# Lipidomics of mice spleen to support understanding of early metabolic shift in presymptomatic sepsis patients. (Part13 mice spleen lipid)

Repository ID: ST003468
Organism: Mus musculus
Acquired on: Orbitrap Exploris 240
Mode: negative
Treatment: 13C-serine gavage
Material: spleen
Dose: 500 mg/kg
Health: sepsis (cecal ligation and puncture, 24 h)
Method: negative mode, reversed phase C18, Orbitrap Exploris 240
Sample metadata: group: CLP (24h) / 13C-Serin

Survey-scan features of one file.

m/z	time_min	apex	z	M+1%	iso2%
604.043	2.36	2.1e5	-	-	-
561.040	2.36	2.0e5	-	-	-
508.875	2.36	2.0e5	-	-	-
546.133	2.36	1.4e5	-	-	-
591.137	2.37	4.2e5	1	59	-
544.038	2.37	3.9e5	-	-	-
371.066	2.37	2.3e5	-	-	-
553.010	2.37	2.2e5	-	-	-
674.026	2.37	1.5e5	-	-	-
811.319	2.38	9.7e5	1	52	61
526.110	2.38	3.1e5	-	-	-
656.020	2.38	2.6e5	-	-	-
551.147	2.38	2.1e5	-	-	-
379.158	2.38	2.0e5	-	-	-
398.132	2.38	1.7e5	-	-	-
440.074	2.40	7.5e5	1	19	89
408.161	2.40	3.0e5	-	-	-
444.069	2.40	2.5e5	-	-	-
389.076	2.41	9.0e5	1	35	25
567.087	2.41	4.0e5	1	42	-
450.103	2.41	2.4e5	-	-	-
785.092	2.42	6.1e5	1	58	-
652.044	2.42	3.4e5	1	43	20
707.076	2.42	3.3e5	1	58	82
734.095	2.42	1.8e5	-	-	-
373.045	2.42	1.6e5	-	-	-
711.071	2.42	1.2e5	-	-	-
595.095	2.43	4.5e5	1	54	33
787.067	2.43	4.3e5	1	70	60
805.993	2.43	3.4e5	1	64	87
635.981	2.43	2.6e5	1	38	-
680.057	2.43	2.3e5	1	63	-
857.326	2.43	2.0e5	1	60	-
631.986	2.44	9.0e5	1	48	79
651.104	2.44	8.8e5	1	48	36
670.028	2.44	5.4e5	1	51	54
660.000	2.44	2.7e5	1	54	93
795.964	2.44	2.1e5	1	59	93
621.957	2.44	1.7e5	1	38	-
637.142	2.44	1.5e5	-	-	-
